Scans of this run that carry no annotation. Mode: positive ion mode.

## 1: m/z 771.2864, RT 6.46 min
195.097 (1), 333.116 (2), 334.123 (1), 335.129 (1), 339.187 (1), 351.161 (11), 352.168 (3), 361.110 (30), 362.115 (7), 363.117 (1), 379.123 (32), 380.125 (10), 381.129 (2), 397.204 (6), 398.206 (2), 421.132 (100), 422.137 (27), 423.138 (6), 711.263 (2), 771.289 (5)

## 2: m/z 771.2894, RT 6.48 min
299.129 (2), 335.134 (2), 349.149 (1), 351.164 (10), 352.167 (3), 361.110 (28), 362.115 (7), 379.122 (30), 380.125 (10), 397.213 (1), 421.133 (100), 422.135 (27), 423.136 (3), 711.267 (2), 771.287 (4)

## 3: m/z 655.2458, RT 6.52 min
123.041 (7), 237.149 (4), 281.140 (5), 397.201 (5), 409.188 (4), 437.204 (5), 481.190 (7), 495.209 (10), 496.226 (8), 497.214 (6), 522.190 (5), 523.236 (14), 524.248 (7), 533.227 (22), 534.228 (14), 551.232 (25), 552.239 (21), 553.230 (6), 556.242 (6), 568.243 (49), 569.241 (21), 570.255 (6), 577.209 (6), 578.232 (7), 579.259 (5), 595.226 (33), 596.233 (18), 597.226 (6), 607.261 (4), 609.241 (6), 611.268 (10), 637.232 (22), 638.240 (9), 639.283 (5), 653.446 (6), 655.247 (100)

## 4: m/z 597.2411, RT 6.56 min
339.289 (1), 452.227 (1), 465.231 (1), 466.239 (1), 480.224 (1), 481.268 (1), 491.252 (1), 493.231 (1), 496.212 (1), 507.245 (4), 508.244 (2), 509.235 (1), 510.239 (1), 511.230 (1), 524.241 (1), 525.256 (10), 526.258 (3), 527.265 (1), 533.222 (1), 534.268 (1), 535.247 (1), 551.235 (2), 552.239 (1), 553.250 (19), 554.255 (8), 555.253 (2), 556.238 (1), 557.246 (1), 568.237 (4), 569.246 (22), 570.248 (8), 571.255 (2), 579.230 (7), 580.235 (3), 581.242 (1), 597.241 (100)

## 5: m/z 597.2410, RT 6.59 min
339.291 (1), 451.222 (1), 463.255 (1), 465.237 (1), 466.244 (1), 480.216 (1), 481.234 (1), 481.260 (1), 493.221 (1), 494.230 (1), 507.246 (5), 508.249 (1), 509.224 (2), 510.235 (2), 520.221 (1), 524.252 (2), 525.256 (11), 526.258 (3), 533.224 (1), 534.263 (2), 535.242 (2), 536.240 (1), 551.235 (3), 552.241 (1), 553.249 (23), 554.253 (7), 555.255 (2), 556.246 (2), 568.235 (4), 569.245 (24), 570.249 (9), 571.254 (2), 579.229 (7), 580.231 (3), 595.332 (1), 597.241 (100)

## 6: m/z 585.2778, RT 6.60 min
121.062 (4), 123.042 (6), 209.113 (4), 281.137 (5), 293.144 (4), 397.202 (6), 408.232 (4), 467.223 (4), 468.254 (5), 482.241 (5), 495.277 (6), 509.219 (4), 511.242 (8), 512.267 (5), 513.297 (7), 524.251 (4), 526.220 (8), 527.232 (6), 529.180 (6), 537.256 (5), 539.269 (12), 540.275 (6), 541.285 (8), 542.295 (4), 554.229 (11), 555.259 (10), 556.276 (8), 557.289 (9), 565.253 (13), 566.257 (5), 567.258 (13), 568.274 (7), 582.248 (15), 583.262 (100), 583.351 (6), 585.278 (95)

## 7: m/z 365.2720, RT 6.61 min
95.086 (1), 109.067 (1), 111.043 (1), 111.080 (1), 121.101 (1), 123.079 (1), 137.060 (3), 138.065 (1), 152.081 (3), 161.099 (1), 161.133 (1), 165.093 (4), 165.133 (1), 175.116 (1), 177.128 (1), 194.130 (2), 207.139 (1), 219.141 (1), 227.181 (1), 250.197 (1), 263.203 (1), 264.205 (1), 291.195 (1), 319.233 (1), 330.257 (1), 345.173 (1), 347.262 (14), 348.266 (6), 363.262 (1), 365.272 (100)

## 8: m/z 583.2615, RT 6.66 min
123.043 (2), 165.050 (2), 165.091 (2), 181.085 (3), 209.081 (4), 227.186 (3), 309.165 (4), 435.246 (2), 452.214 (2), 455.250 (2), 467.220 (2), 467.245 (3), 509.253 (3), 510.277 (3), 511.248 (6), 511.280 (7), 512.288 (3), 521.269 (4), 523.256 (3), 529.175 (3), 537.247 (3), 539.270 (17), 540.277 (9), 541.296 (6), 554.215 (3), 554.257 (4), 555.265 (17), 556.277 (8), 557.273 (2), 565.254 (7), 566.246 (4), 567.274 (3), 580.223 (2), 581.247 (9), 581.371 (10), 583.261 (100)

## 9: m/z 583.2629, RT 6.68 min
157.100 (5), 163.071 (5), 177.090 (6), 209.078 (8), 223.095 (5), 263.126 (6), 293.134 (6), 293.216 (9), 323.146 (5), 353.246 (6), 510.252 (5), 511.279 (8), 513.300 (5), 519.245 (10), 522.258 (6), 524.245 (5), 526.252 (8), 537.258 (11), 539.271 (26), 540.285 (6), 541.288 (9), 542.264 (7), 554.268 (6), 555.265 (28), 556.274 (8), 557.265 (5), 563.254 (5), 565.246 (9), 566.269 (9), 567.248 (6), 580.278 (7), 581.244 (28), 581.371 (15), 581.444 (8), 583.263 (100)

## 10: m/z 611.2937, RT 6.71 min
137.059 (5), 181.083 (3), 193.087 (3), 209.076 (4), 237.112 (3), 293.139 (3), 317.212 (8), 421.245 (5), 465.229 (7), 466.236 (7), 479.254 (3), 494.272 (4), 520.258 (3), 521.261 (3), 523.241 (4), 537.257 (7), 538.266 (25), 539.266 (10), 540.273 (3), 549.259 (3), 550.250 (3), 551.274 (10), 565.292 (4), 567.305 (24), 568.305 (10), 569.295 (4), 579.267 (6), 580.262 (3), 581.280 (4), 582.292 (2), 608.400 (3), 609.190 (3), 609.279 (27), 609.353 (4), 609.410 (4), 611.293 (100)

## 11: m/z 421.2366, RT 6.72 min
97.065 (7), 109.102 (10), 119.087 (6), 133.103 (10), 135.118 (15), 141.089 (6), 145.106 (7), 146.982 (81), 147.118 (15), 149.133 (6), 157.102 (6), 161.135 (16), 163.150 (7), 171.119 (6), 173.133 (7), 175.147 (18), 185.133 (9), 203.047 (26), 203.183 (10), 212.169 (8), 215.182 (10), 221.056 (44), 222.059 (7), 227.183 (6), 253.198 (11), 255.212 (24), 256.196 (8), 273.224 (12), 321.146 (73), 322.149 (9), 365.325 (6), 366.325 (6), 383.338 (15), 401.346 (12), 419.192 (26), 421.238 (100)

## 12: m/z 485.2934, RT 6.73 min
71.084 (2), 81.070 (2), 83.085 (2), 85.102 (2), 95.084 (3), 97.100 (1), 98.984 (8), 109.067 (1), 109.101 (3), 123.079 (1), 123.118 (2), 137.059 (3), 137.134 (1), 139.075 (1), 149.135 (1), 155.011 (12), 173.020 (4), 179.073 (1), 216.980 (1), 230.057 (1), 239.236 (3), 247.063 (2), 257.250 (2), 313.277 (100), 314.280 (22), 369.190 (1), 381.319 (2), 394.250 (1), 419.187 (1), 437.189 (1), 449.274 (2), 483.263 (1), 483.334 (2)

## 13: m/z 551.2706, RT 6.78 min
91.054 (3), 109.068 (2), 137.059 (2), 193.087 (2), 195.108 (1), 237.111 (2), 251.127 (2), 265.105 (2), 277.141 (2), 295.157 (2), 361.234 (2), 367.134 (2), 425.216 (1), 461.229 (2), 465.237 (2), 479.260 (3), 492.260 (3), 493.259 (3), 494.276 (1), 505.668 (1), 507.248 (3), 508.246 (2), 510.226 (1), 520.244 (1), 521.262 (5), 525.299 (2), 533.256 (2), 535.289 (2), 548.294 (2), 548.416 (2), 549.326 (3), 551.274 (100)

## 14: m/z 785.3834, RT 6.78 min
123.041 (2), 133.086 (3), 151.073 (2), 237.110 (2), 283.121 (3), 361.113 (4), 379.130 (4), 380.131 (3), 421.136 (10), 422.137 (5), 465.261 (2), 490.331 (2), 665.454 (2), 685.462 (2), 749.480 (2), 785.382 (100)

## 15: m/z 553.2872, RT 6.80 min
123.044 (1), 195.103 (1), 237.112 (1), 421.241 (1), 447.223 (1), 448.236 (1), 463.223 (1), 464.221 (1), 465.236 (1), 479.264 (1), 480.264 (1), 481.264 (1), 481.304 (2), 493.271 (1), 494.268 (1), 495.281 (1), 505.256 (1), 507.246 (2), 507.317 (1), 509.226 (2), 510.257 (1), 520.252 (1), 521.261 (3), 522.267 (3), 523.278 (6), 524.228 (1), 524.284 (2), 525.293 (4), 526.297 (1), 533.259 (2), 535.278 (3), 536.276 (1), 551.272 (37), 551.379 (1), 551.657 (1), 553.288 (100)

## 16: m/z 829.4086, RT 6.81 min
89.060 (3), 123.042 (3), 177.115 (2), 209.072 (2), 237.111 (3), 279.161 (2), 291.228 (3), 337.157 (2), 411.219 (2), 728.486 (2), 782.280 (2), 826.467 (2), 827.419 (2), 829.409 (100)

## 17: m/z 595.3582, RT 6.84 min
89.059 (6), 102.069 (6), 121.103 (6), 133.085 (13), 144.077 (4), 177.113 (9), 188.108 (4), 209.115 (4), 247.209 (5), 255.143 (4), 291.235 (5), 319.228 (4), 320.264 (4), 323.150 (4), 388.202 (11), 451.235 (8), 492.176 (4), 495.279 (6), 507.248 (4), 534.274 (5), 538.279 (4), 539.275 (11), 551.346 (6), 551.837 (5), 552.338 (5), 553.250 (4), 565.241 (4), 566.005 (8), 567.258 (15), 577.251 (6), 578.442 (5), 593.197 (5), 593.299 (8), 593.366 (14), 593.683 (5), 595.355 (100)

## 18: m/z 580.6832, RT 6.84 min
89.060 (7), 121.066 (7), 133.084 (15), 144.078 (7), 147.079 (6), 165.094 (6), 177.115 (9), 181.085 (4), 247.208 (5), 273.225 (4), 283.118 (4), 286.050 (10), 287.058 (8), 291.232 (4), 302.147 (4), 407.204 (4), 451.239 (11), 454.212 (4), 495.268 (8), 496.263 (4), 529.324 (10), 529.830 (9), 539.274 (8), 551.325 (6), 565.260 (6), 578.680 (5), 579.002 (6), 580.679 (100)

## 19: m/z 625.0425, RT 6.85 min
331.957 (2), 351.965 (2), 393.978 (3), 413.984 (2), 415.974 (1), 455.991 (2), 476.001 (2), 477.995 (5), 540.014 (13), 541.013 (2), 552.240 (1), 558.023 (3), 573.350 (1), 621.915 (1), 622.036 (100), 623.039 (20), 625.037 (4)

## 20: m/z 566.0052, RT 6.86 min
89.059 (15), 121.065 (9), 123.041 (5), 123.080 (4), 133.086 (17), 144.078 (9), 149.098 (6), 177.111 (7), 243.125 (4), 247.203 (6), 271.059 (5), 407.208 (9), 451.234 (12), 463.256 (6), 491.236 (4), 495.263 (8), 521.263 (5), 536.655 (5), 537.252 (9), 538.280 (4), 539.279 (11), 541.281 (6), 549.251 (13), 550.254 (6), 551.276 (7), 564.001 (16), 564.332 (5), 566.004 (100)

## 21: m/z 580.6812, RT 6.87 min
89.060 (18), 121.063 (8), 133.087 (15), 137.059 (6), 163.078 (5), 165.092 (7), 166.093 (7), 177.116 (12), 197.136 (6), 247.206 (6), 286.054 (20), 287.056 (22), 309.174 (6), 407.208 (7), 451.240 (11), 495.279 (7), 529.331 (12), 537.247 (9), 539.265 (6), 541.286 (7), 551.326 (10), 555.272 (8), 565.259 (6), 578.678 (12), 579.016 (6), 580.680 (100)

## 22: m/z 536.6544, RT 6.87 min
80.054 (10), 89.059 (16), 121.065 (31), 123.080 (9), 133.087 (23), 144.077 (15), 177.114 (17), 237.115 (9), 247.212 (13), 277.100 (8), 287.163 (8), 291.237 (19), 353.276 (8), 363.183 (11), 407.215 (12), 451.243 (26), 463.252 (8), 464.228 (11), 467.205 (8), 495.259 (18), 508.212 (13), 511.277 (8), 534.643 (25), 534.988 (24), 536.654 (100)

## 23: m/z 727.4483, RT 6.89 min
89.060 (3), 121.066 (2), 131.070 (1), 133.086 (5), 137.056 (1), 138.068 (1), 144.079 (2), 146.095 (1), 147.083 (1), 155.101 (1), 165.092 (1), 166.089 (1), 177.114 (3), 209.076 (1), 210.122 (1), 247.210 (2), 291.237 (2), 292.236 (1), 353.270 (1), 363.184 (1), 399.197 (1), 407.209 (1), 451.233 (2), 463.246 (1), 495.272 (1), 664.374 (1), 683.423 (2), 683.924 (3), 684.417 (2), 691.902 (1), 724.439 (2), 724.932 (1), 725.438 (2), 727.444 (100)

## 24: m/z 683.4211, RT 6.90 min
89.060 (2), 121.065 (2), 123.084 (1), 131.073 (1), 133.087 (4), 144.077 (1), 147.083 (1), 164.078 (1), 165.093 (1), 166.091 (2), 177.113 (2), 237.113 (1), 247.209 (3), 248.210 (1), 251.127 (1), 287.154 (1), 291.233 (2), 354.275 (1), 363.182 (1), 363.219 (1), 407.210 (1), 408.212 (1), 451.237 (1), 471.266 (1), 495.262 (1), 537.299 (1), 612.277 (1), 620.361 (1), 630.290 (1), 639.389 (1), 639.890 (1), 640.382 (1), 640.862 (1), 680.405 (1), 681.431 (1), 683.417 (100)

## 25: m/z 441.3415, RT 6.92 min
95.086 (1), 107.049 (1), 107.085 (1), 109.102 (2), 119.085 (2), 121.101 (2), 123.043 (2), 133.101 (2), 135.116 (2), 145.101 (2), 147.081 (1), 147.119 (2), 149.133 (3), 159.119 (4), 161.134 (1), 173.136 (2), 175.113 (3), 175.150 (2), 177.128 (2), 187.150 (1), 189.128 (3), 189.165 (3), 191.146 (2), 201.164 (1), 203.145 (11), 203.180 (1), 204.148 (2), 215.182 (1), 217.160 (15), 218.166 (2), 219.174 (1), 231.179 (1), 237.113 (1), 271.208 (1), 398.287 (1), 441.341 (100)

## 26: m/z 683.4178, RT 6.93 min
87.044 (1), 89.060 (1), 121.066 (2), 124.080 (1), 133.086 (4), 144.077 (1), 146.092 (1), 147.082 (1), 149.096 (1), 166.094 (1), 177.109 (1), 181.123 (1), 188.103 (1), 209.080 (1), 225.135 (1), 232.132 (1), 247.205 (2), 251.128 (1), 285.130 (1), 291.235 (3), 329.158 (1), 341.163 (1), 363.180 (1), 363.219 (3), 387.193 (1), 407.207 (1), 451.239 (1), 495.258 (1), 612.276 (1), 639.391 (1), 639.892 (1), 641.370 (1), 680.407 (2), 680.462 (1), 681.416 (1), 683.416 (100)

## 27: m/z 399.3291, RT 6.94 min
81.069 (21), 91.056 (12), 93.070 (26), 95.085 (55), 105.069 (39), 107.086 (55), 109.101 (61), 119.085 (48), 121.101 (45), 123.118 (24), 131.085 (13), 133.102 (61), 135.117 (66), 145.102 (31), 147.117 (73), 149.133 (58), 159.118 (25), 161.133 (65), 163.148 (37), 173.133 (29), 175.150 (51), 187.149 (31), 189.165 (22), 201.165 (36), 203.181 (24), 215.180 (52), 217.196 (14), 229.197 (30), 237.187 (13), 243.213 (30), 251.203 (14), 263.203 (26), 289.220 (40), 303.234 (26), 317.249 (15), 399.330 (100)

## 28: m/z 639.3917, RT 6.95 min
89.059 (3), 113.058 (1), 121.064 (2), 123.042 (2), 133.086 (5), 147.082 (1), 149.098 (1), 166.091 (1), 177.109 (1), 181.122 (1), 209.085 (1), 237.109 (1), 243.119 (1), 247.205 (1), 267.123 (1), 319.223 (1), 339.145 (1), 345.197 (1), 363.221 (2), 375.204 (1), 451.233 (2), 457.344 (1), 495.266 (1), 515.221 (2), 534.255 (1), 544.237 (2), 551.256 (1), 560.238 (1), 561.233 (2), 582.231 (1), 620.251 (6), 621.263 (2), 636.393 (2), 637.373 (1), 637.451 (1), 639.393 (100)

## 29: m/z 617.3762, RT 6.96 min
89.059 (3), 121.066 (3), 123.042 (2), 125.994 (2), 133.087 (4), 155.101 (2), 165.094 (3), 177.111 (2), 195.102 (2), 197.079 (2), 221.147 (2), 247.212 (3), 269.940 (2), 289.946 (3), 290.922 (2), 291.232 (2), 319.230 (6), 331.957 (5), 351.959 (2), 353.958 (2), 391.974 (2), 393.978 (9), 394.966 (2), 413.982 (5), 415.972 (4), 451.237 (2), 455.986 (5), 457.984 (3), 476.000 (7), 477.999 (12), 540.009 (24), 558.025 (6), 614.367 (2), 615.283 (2), 615.322 (2), 617.376 (100)

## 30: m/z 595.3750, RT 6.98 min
89.062 (37), 124.079 (38), 137.057 (34), 147.084 (35), 165.090 (74), 168.072 (33), 209.074 (51), 221.156 (34), 233.124 (34), 293.179 (35), 295.122 (57), 295.151 (74), 407.209 (33), 451.232 (34), 480.315 (38), 492.177 (48), 492.305 (38), 535.288 (38), 539.272 (35), 563.245 (33), 566.240 (63), 578.210 (45), 579.266 (100), 580.269 (74), 592.246 (46), 592.806 (33), 592.850 (35), 593.216 (36), 593.348 (56)

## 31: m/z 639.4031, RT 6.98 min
87.044 (1), 124.078 (1), 133.083 (1), 137.059 (1), 155.073 (1), 164.081 (1), 223.096 (1), 238.117 (1), 247.207 (1), 291.235 (1), 293.141 (1), 295.116 (1), 295.156 (1), 303.101 (1), 319.223 (1), 321.172 (1), 335.182 (1), 337.168 (1), 341.165 (1), 341.199 (1), 345.108 (1), 351.153 (1), 353.197 (1), 355.139 (1), 357.234 (1), 489.294 (1), 544.251 (1), 560.225 (1), 576.257 (1), 596.325 (1), 620.255 (1), 621.254 (1), 636.388 (1), 637.371 (1), 637.464 (1), 639.410 (100)

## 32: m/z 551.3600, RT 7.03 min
171.062 (1), 199.095 (1), 287.148 (1), 425.221 (1), 465.250 (2), 479.288 (1), 481.301 (1), 507.239 (1), 509.261 (1), 510.266 (1), 522.233 (4), 523.240 (2), 524.246 (1), 525.293 (2), 535.278 (1), 551.361 (100)

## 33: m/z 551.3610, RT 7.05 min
199.096 (1), 287.150 (1), 425.222 (1), 465.249 (2), 481.298 (1), 522.234 (2), 523.237 (1), 524.237 (1), 525.291 (1), 551.361 (100)

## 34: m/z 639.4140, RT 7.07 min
639.280 (1), 639.413 (100), 639.894 (1)

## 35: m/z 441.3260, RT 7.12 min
95.087 (7), 97.064 (7), 109.101 (16), 119.084 (15), 121.064 (36), 123.119 (7), 135.080 (12), 145.101 (7), 147.079 (12), 159.119 (11), 165.092 (7), 175.155 (8), 177.109 (9), 181.019 (7), 189.166 (21), 195.097 (10), 203.144 (14), 203.179 (9), 209.079 (7), 209.120 (7), 211.095 (7), 217.157 (14), 218.161 (8), 237.111 (7), 247.207 (14), 251.125 (13), 291.234 (8), 315.182 (14), 339.230 (8), 385.175 (11), 439.322 (100)

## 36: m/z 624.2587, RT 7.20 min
393.974 (3), 413.979 (2), 415.977 (2), 455.989 (2), 475.997 (3), 477.993 (4), 499.215 (1), 517.230 (3), 518.229 (1), 529.229 (2), 535.236 (1), 540.010 (12), 541.017 (1), 545.224 (9), 546.223 (4), 558.020 (4), 563.233 (2), 564.241 (2), 573.222 (4), 574.221 (2), 577.250 (3), 578.256 (1), 591.227 (1), 605.245 (10), 606.247 (4), 607.250 (1), 622.034 (100), 624.257 (8)

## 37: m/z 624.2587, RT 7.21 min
331.957 (2), 351.961 (1), 393.973 (2), 413.984 (2), 415.976 (2), 455.992 (2), 475.998 (3), 477.993 (4), 499.218 (2), 517.229 (4), 518.234 (1), 529.228 (2), 535.240 (2), 536.244 (1), 540.010 (13), 541.011 (2), 545.223 (9), 546.224 (3), 547.237 (1), 558.020 (3), 563.234 (1), 564.244 (2), 573.219 (4), 574.223 (2), 577.251 (2), 591.228 (2), 595.260 (1), 605.245 (10), 606.250 (4), 607.255 (1), 622.034 (100), 624.259 (7)

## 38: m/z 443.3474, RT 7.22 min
69.068 (2), 81.070 (2), 83.086 (2), 93.068 (2), 95.085 (3), 107.085 (4), 109.100 (4), 121.064 (4), 121.101 (2), 123.041 (5), 124.120 (2), 135.118 (2), 137.057 (3), 139.077 (2), 147.118 (4), 149.094 (2), 159.117 (3), 162.136 (2), 172.123 (2), 173.132 (2), 181.083 (2), 185.128 (2), 189.162 (3), 193.084 (3), 197.079 (2), 215.183 (2), 223.096 (4), 225.165 (2), 235.136 (2), 237.115 (4), 251.127 (2), 269.140 (2), 295.151 (2), 385.347 (2), 441.337 (16), 443.341 (100)

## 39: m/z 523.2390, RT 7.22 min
145.027 (1), 161.094 (1), 177.057 (2), 209.077 (2), 221.116 (1), 277.187 (1), 281.136 (2), 295.154 (1), 327.201 (1), 379.191 (1), 394.224 (3), 408.241 (1), 409.221 (1), 421.217 (1), 423.214 (1), 426.210 (4), 427.214 (1), 436.234 (1), 449.233 (2), 450.206 (23), 451.215 (9), 452.218 (3), 463.225 (4), 464.224 (3), 467.247 (3), 468.257 (1), 477.230 (1), 495.238 (7), 496.246 (2), 505.229 (2), 506.230 (1), 508.208 (1), 521.222 (2), 521.277 (1), 521.350 (12), 523.237 (100)

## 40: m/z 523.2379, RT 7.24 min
109.102 (1), 123.043 (2), 223.092 (2), 224.098 (3), 237.109 (3), 239.126 (1), 263.125 (2), 295.150 (2), 380.194 (1), 394.217 (5), 398.209 (2), 422.213 (2), 426.211 (4), 427.216 (1), 435.219 (3), 449.231 (2), 450.210 (29), 451.214 (11), 452.220 (2), 463.215 (5), 464.218 (2), 464.252 (2), 465.215 (1), 467.249 (2), 468.240 (2), 477.229 (5), 480.258 (1), 481.229 (2), 495.247 (10), 496.246 (4), 505.226 (4), 506.224 (2), 508.220 (3), 521.288 (2), 521.351 (35), 523.239 (100)

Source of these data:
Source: Ceratotherium simum simum
Mass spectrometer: maXis
Preparation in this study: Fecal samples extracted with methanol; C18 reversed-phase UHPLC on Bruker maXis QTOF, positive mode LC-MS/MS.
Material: feces
Method: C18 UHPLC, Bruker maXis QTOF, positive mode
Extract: methanol
Data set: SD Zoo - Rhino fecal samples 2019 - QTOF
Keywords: rhino, transition, fecal metabolome
